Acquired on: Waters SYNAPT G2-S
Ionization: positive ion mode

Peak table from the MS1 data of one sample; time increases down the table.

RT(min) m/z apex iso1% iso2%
23.49 732.1368 7.1e2 - -
23.49 747.5437 5.8e2 - -
23.49 320.2947 5.4e2 - -
23.49 393.2079 5.3e2 - -
23.49 353.2176 4.2e2 - -
23.49 577.3344 4.0e2 - -
23.57 780.1558 1.8e3 - -
23.57 170.1293 6.5e2 - -
23.57 786.6064 6.2e2 - -
23.57 459.2828 5.2e2 - -
23.57 552.6338 5.2e2 - -
23.57 840.6302 4.6e2 - -
23.57 228.1014 3.3e2 - -
23.63 816.6611 9.4e2 - -
23.63 811.5886 8.2e2 - -
23.63 429.2959 6.5e2 - -
23.63 717.3706 5.6e2 - -
23.63 389.1930 5.2e2 - -
23.63 119.0880 3.8e2 - -
23.63 181.1329 3.1e2 - -
23.71 830.6665 8.7e2 - -
23.71 789.6429 7.2e2 - -
23.71 649.4228 6.9e2 - -
23.71 519.1376 6.7e2 - -
23.71 270.3162 4.5e2 - -
23.77 843.6688 1.9e3 65 -
23.77 717.5138 7.9e2 - -
23.77 428.3710 7.2e2 - -
23.77 731.5285 7.2e2 - -
23.77 789.6077 6.2e2 - -
23.77 383.2494 5.9e2 - -
23.77 476.3058 5.1e2 - -
23.77 805.4117 4.9e2 - -
23.77 761.5788 4.8e2 - -
23.77 603.5158 4.6e2 - -
23.77 761.4004 4.0e2 - -
23.85 781.1466 2.2e3 - -
23.85 733.5383 7.1e2 - -
23.85 703.4079 6.0e2 - -
23.85 201.9341 4.6e2 - -
23.85 334.6913 4.2e2 - -
23.85 709.1313 3.9e2 - -
23.85 564.3563 3.8e2 - -
23.85 665.3841 3.5e2 - -
23.91 322.1339 7.5e2 - -
23.91 178.1238 6.0e2 - -
23.91 719.5237 5.7e2 - -
23.91 343.2928 5.4e2 - -
23.91 125.0264 5.3e2 - -
23.91 630.3186 4.9e2 - -
23.91 679.4617 4.4e2 - -
23.97 842.6556 7.5e2 - -
23.97 802.6307 5.9e2 - -
23.97 193.1468 5.8e2 - -
23.97 126.0228 5.6e2 - -
23.97 635.4137 4.9e2 - -
23.97 335.3414 4.6e2 - -
23.97 545.3810 3.9e2 - -
23.97 325.2110 3.9e2 - -
23.97 837.5672 3.6e2 - -
23.97 694.6304 3.4e2 - -
24.05 837.6128 8.7e2 - -
24.05 227.1835 8.3e2 - -
24.05 709.4513 7.4e2 - -
24.05 673.3327 6.9e2 - -
24.05 335.1224 6.3e2 - -
24.05 459.2727 5.4e2 - -
24.05 677.4664 4.7e2 - -
24.05 224.1763 4.2e2 - -
24.05 633.4292 4.0e2 - -
24.05 466.3476 3.7e2 - -
24.11 815.6593 1.0e3 - -
24.11 763.2238 9.4e2 - -
24.11 283.0483 4.7e2 - -
24.11 719.5106 4.5e2 - -
24.11 735.5239 4.1e2 - -
24.11 355.2185 3.9e2 - -
24.19 846.6933 1.4e3 - -
24.19 547.3615 7.8e2 - -
24.19 771.5661 6.0e2 - -
24.19 697.6481 4.8e2 - -
24.19 495.5996 4.0e2 - -
24.19 841.6237 3.8e2 - -
24.25 829.6477 9.1e2 - -
24.25 734.5343 8.2e2 50 -
24.25 710.2082 7.0e2 - -
24.25 761.6001 6.2e2 - -
24.25 158.0129 6.1e2 - -
24.25 298.3478 5.1e2 - -
24.25 617.4378 4.6e2 - -
24.25 735.5051 4.6e2 - -
24.25 805.6504 3.8e2 - -
24.25 792.6670 3.7e2 - -
24.33 801.6246 9.7e2 - -
24.33 788.5938 8.6e2 - -
24.33 415.2523 5.6e2 - -
24.33 732.5415 5.3e2 - -
24.33 661.4621 5.2e2 - -
24.33 790.5936 5.2e2 - -
24.39 369.3876 7.4e2 - -
24.39 717.3706 6.1e2 - -
24.39 570.5962 4.9e2 - -
24.39 318.7195 4.7e2 - -
24.39 129.1027 4.4e2 - -
24.39 812.6203 3.9e2 - -
24.45 759.5702 6.7e2 - -
24.45 793.5491 4.4e2 - -
24.53 720.5119 7.4e2 - -
24.53 271.1513 4.8e2 - -
